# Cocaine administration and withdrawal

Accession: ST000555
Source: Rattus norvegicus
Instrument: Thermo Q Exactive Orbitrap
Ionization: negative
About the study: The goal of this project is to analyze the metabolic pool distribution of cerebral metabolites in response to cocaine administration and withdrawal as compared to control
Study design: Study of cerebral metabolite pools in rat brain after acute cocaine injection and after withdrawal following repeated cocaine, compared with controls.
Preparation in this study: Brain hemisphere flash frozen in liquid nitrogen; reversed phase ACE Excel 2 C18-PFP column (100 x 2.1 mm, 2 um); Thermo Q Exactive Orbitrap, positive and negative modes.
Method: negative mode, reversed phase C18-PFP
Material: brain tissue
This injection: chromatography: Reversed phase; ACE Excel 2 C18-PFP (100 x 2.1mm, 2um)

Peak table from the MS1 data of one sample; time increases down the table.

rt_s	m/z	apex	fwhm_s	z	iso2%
367	999.1	6.1e3	3	-	-
367	855.6	3.6e4	3	-	-
367	950.3	2.1e4	2	-	-
367	800.2	2.0e4	13	-	-
367	901.8	1.6e4	6	-	-
367	683.0	1.2e4	6	-	-
367	712.9	1.0e4	6	-	-
367	636.2	1.0e4	7	-	-
367	652.7	9.7e3	8	-	-
367	981.0	8.6e3	4	-	-
367	353.4	8.4e3	3	-	-
367	696.6	6.5e3	3	-	-
367	621.0	6.0e3	2	-	-
367	997.7	6.0e3	5	-	-
367	605.9	5.7e3	5	-	-
368	830.8	4.3e4	5	-	-
368	775.8	1.9e4	6	-	-
368	634.6	1.7e4	5	-	-
368	637.1	1.5e4	19	-	-
368	871.5	1.5e4	7	-	-
368	671.4	9.8e3	6	-	-
368	824.2	9.3e3	10	-	-
368	794.3	8.7e3	5	-	-
368	850.7	7.3e3	3	-	-
368	643.4	7.2e3	7	-	-
368	795.6	7.1e3	3	-	-
368	461.6	6.1e3	4	-	-
368	441.4	6.0e3	3	-	-
368	317.3	5.8e3	5	-	-
368	662.8	4.2e4	22	-	-
368	801.2	2.5e4	5	-	-
368	782.1	2.5e4	6	-	-
368	657.7	1.7e4	9	-	-
368	892.0	1.6e4	3	-	-
368	680.7	1.2e4	2	-	-
368	910.8	1.1e4	2	-	-
368	739.5	1.1e4	9	-	-
368	988.8	1.1e4	5	-	-
368	929.5	9.9e3	5	-	-
368	593.6	8.6e3	2	-	-
368	793.5	8.1e3	7	-	-
368	610.2	8.1e3	8	-	-
368	753.7	5.7e3	6	-	-
368	839.6	5.4e3	5	-	-
368	943.2	5.4e3	5	-	-
369	936.1	2.9e4	5	1	-
369	989.6	1.7e4	9	-	-
369	662.1	1.6e4	6	-	-
369	632.9	1.4e4	6	-	-
369	980.2	1.4e4	2	-	-
369	940.3	1.3e4	5	-	-
369	637.8	1.3e4	3	-	-
369	952.3	1.2e4	5	-	-
369	810.5	1.1e4	7	-	-
369	835.2	1.1e4	2	1	-
369	947.1	1.0e4	9	-	-
369	798.6	9.8e3	5	-	-
369	884.7	7.6e3	5	-	-
369	278.3	7.3e3	7	-	-
369	475.5	7.2e3	10	1	-
369	322.4	5.6e3	7	-	-
369	784.3	2.9e4	10	-	-
369	746.6	1.1e4	3	-	-
369	792.6	9.9e3	6	-	-
369	720.8	8.9e3	5	-	-
369	788.0	7.8e3	6	-	-
369	733.6	6.9e3	9	-	-
369	396.9	6.7e3	4	-	-
369	967.0	5.9e3	5	-	-
369	702.7	5.6e3	6	-	-
370	926.7	3.8e4	7	1	-
370	647.7	1.6e4	13	-	-
370	848.8	1.4e4	5	-	-
370	278.6	1.3e4	4	-	-
370	713.9	1.3e4	5	-	-
370	783.1	1.2e4	7	-	-
370	888.4	1.1e4	3	-	-
370	991.0	1.1e4	2	-	-
370	917.3	1.0e4	8	-	-
370	370.7	9.9e3	6	-	-
370	95.0	9.5e3	5	-	-
370	639.5	7.7e3	6	-	-
370	923.7	7.0e3	5	-	-
370	754.9	6.2e3	5	-	-
370	506.8	5.9e3	3	-	-
370	372.9	5.9e3	4	-	-
370	400.4	5.5e3	3	-	-
370	834.5	1.6e4	2	-	-
370	799.1	1.1e4	8	-	-
370	827.5	1.1e4	4	-	-
370	634.1	1.0e4	8	-	-
370	681.3	9.6e3	6	-	-
370	806.5	9.4e3	2	-	-
370	465.4	9.3e3	3	-	-
370	723.1	7.0e3	7	1	-
371	932.9	1.8e4	2	-	-
371	745.6	1.1e4	8	-	-
371	732.6	9.2e3	3	-	-
371	939.9	8.0e3	3	-	-
371	768.9	5.7e3	6	-	-
371	954.5	5.6e3	4	-	-
371	816.3	3.5e4	6	-	-
371	379.0	3.5e4	3	-	-
371	761.7	3.0e4	6	-	-
371	715.9	2.2e4	6	-	-
371	700.6	1.8e4	6	-	-
371	287.3	1.5e4	2	1	-
371	583.5	8.7e3	6	-	-
371	319.3	8.2e3	2	-	-
371	595.5	6.6e3	6	-	-
371	938.5	6.5e3	5	-	-
371	906.2	6.3e3	3	-	-
371	422.8	3.7e4	2	1	-
371	393.3	2.5e4	4	-	-
371	394.3	1.3e4	2	-	-
371	862.1	9.7e3	3	-	-
371	711.0	9.7e3	5	-	-
371	381.5	8.5e3	4	-	-
371	673.7	8.1e3	4	-	-
371	642.7	8.1e3	7	1	-
371	369.4	7.0e3	3	-	-
371	221.1	6.0e3	3	-	-
371	706.6	5.9e3	6	-	-
371	808.3	5.6e3	2	-	-
371	308.5	5.4e3	5	-	-
372	812.2	2.4e4	2	1	-
372	618.6	1.8e4	5	-	-
372	481.5	1.4e4	3	1	25
372	681.8	1.3e4	6	-	-
372	803.4	6.2e3	4	-	-
372	958.5	5.6e3	5	-	-
372	945.7	5.5e3	1	-	-
372	749.5	2.7e4	7	-	-
372	745.2	1.2e4	4	-	-
372	915.5	1.1e4	8	-	-
372	914.4	1.1e4	4	-	-
372	713.4	1.0e4	9	-	-
372	767.3	9.0e3	5	-	-
372	701.7	7.1e3	5	-	-
372	703.3	6.4e3	3	-	-
372	680.6	6.0e3	3	-	-
372	920.7	5.5e3	6	-	-
373	814.3	9.4e3	8	-	-
373	608.6	8.8e3	2	-	-
373	820.7	7.5e3	6	-	-
373	802.5	7.1e3	2	-	-
373	840.3	6.6e3	3	-	-
373	685.1	6.6e3	5	-	-
373	809.9	5.5e3	3	-	-
373	655.4	5.5e3	5	-	-
373	832.6	4.3e4	7	-	-
373	480.5	3.0e4	5	-	-
373	441.4	2.3e4	2	1	18
373	638.4	1.2e4	3	-	-
373	632.9	7.3e3	4	-	-
373	578.6	6.5e3	7	-	-
373	668.1	6.4e3	3	-	-
373	406.7	5.8e3	5	-	-
374	399.0	1.8e4	4	-	-
374	425.4	1.4e4	3	1	14
374	861.1	7.5e3	6	-	-
374	604.8	5.7e3	5	-	-
374	820.0	9.3e3	4	-	-
374	740.4	6.4e3	1	-	-
374	655.8	5.4e3	4	-	-
375	398.7	2.7e4	3	-	-
375	730.8	5.9e3	2	-	-
375	766.3	3.6e4	6	-	-
375	354.9	2.4e4	2	1	-
375	952.0	1.3e4	2	-	-
375	829.6	1.3e4	3	-	-
375	681.8	9.4e3	2	-	-
375	400.0	7.8e3	3	-	-
375	849.8	7.4e3	6	-	-
375	949.8	6.6e3	4	-	-
375	821.3	6.2e3	4	-	-
375	781.0	5.5e3	2	-	-
375	845.4	3.5e4	9	-	-
375	926.9	2.3e4	4	-	-
375	948.1	1.7e4	4	-	-
375	860.7	1.4e4	3	-	-
375	884.8	1.1e4	1	-	-
375	904.1	8.5e3	3	-	-
375	887.5	8.2e3	2	-	-
375	946.1	8.1e3	3	-	-
375	397.6	6.8e3	2	-	-
375	792.2	6.4e3	5	-	-
375	736.8	6.1e3	7	-	-
375	921.3	5.4e3	5	-	-
376	722.0	3.5e4	2	-	-
376	996.8	3.5e4	2	1	26
376	974.7	3.2e4	3	-	-
376	934.1	2.0e4	3	-	-
376	976.1	1.9e4	4	1	-
376	944.7	1.3e4	2	-	-
376	882.6	1.2e4	5	-	-
376	935.5	1.2e4	2	1	-
376	883.8	1.2e4	3	-	-
376	987.2	1.2e4	2	1	-
376	972.9	1.1e4	3	-	-
376	865.4	1.0e4	2	-	-
376	943.8	1.0e4	3	-	-
376	989.4	8.8e3	3	-	-
376	919.8	8.8e3	2	-	-
376	962.8	8.1e3	4	-	-
376	854.4	7.9e3	3	-	-
376	992.9	7.4e3	4	1	-
376	942.3	6.9e3	2	-	-
376	850.3	6.9e3	4	-	-
376	939.5	6.7e3	4	1	-
376	967.7	6.5e3	3	1	-
376	770.2	6.3e3	2	-	-
376	991.6	6.2e3	2	-	-
376	811.9	6.1e3	3	-	-
376	971.0	6.1e3	3	-	-
376	875.5	6.0e3	3	-	-
376	807.7	5.9e3	4	-	-
376	961.7	5.7e3	4	-	-
376	907.3	5.5e3	2	-	-
376	892.0	1.6e4	3	-	-
376	934.7	9.8e3	3	-	-
376	996.0	9.7e3	4	-	-
376	948.6	9.0e3	4	-	-
376	908.4	7.4e3	4	-	-
376	913.4	7.4e3	3	-	-
376	982.2	7.3e3	3	-	-
376	956.1	6.6e3	2	-	-
376	965.9	6.5e3	3	1	-
376	835.9	5.7e3	7	-	-
376	910.7	5.6e3	7	1	-
377	484.6	2.3e4	4	1	-
377	506.9	1.7e4	4	-	-
377	824.8	1.1e4	3	-	-
377	930.7	7.7e3	2	1	-
377	994.7	7.3e3	3	-	-
377	228.8	1.1e4	6	-	-
377	431.7	5.9e3	4	-	-
377	166.3	5.6e3	4	-	-
377	938.9	5.4e3	2	-	-
378	400.9	3.9e4	5	1	7
378	356.7	2.6e4	5	1	-
378	440.6	2.3e4	4	1	10
378	334.8	1.8e4	4	1	19
378	272.8	1.7e4	6	1	-
378	250.8	1.7e4	6	-	-
378	378.8	1.1e4	4	1	-
378	348.0	9.9e3	4	-	-
378	286.8	8.1e3	5	-	-
378	264.6	7.6e3	5	-	-
378	436.9	6.5e3	5	-	-
378	334.1	6.4e3	5	-	-
378	389.9	6.3e3	5	-	-
378	590.6	6.1e3	4	-	-
378	101.0	1.2e4	8	1	-
378	167.0	1.0e4	7	-	-
378	189.0	9.4e3	6	-	-
378	454.5	6.5e3	3	-	-
379	185.0	1.2e4	8	-	-
379	144.9	1.0e4	6	-	-
380	439.9	5.8e3	6	-	-
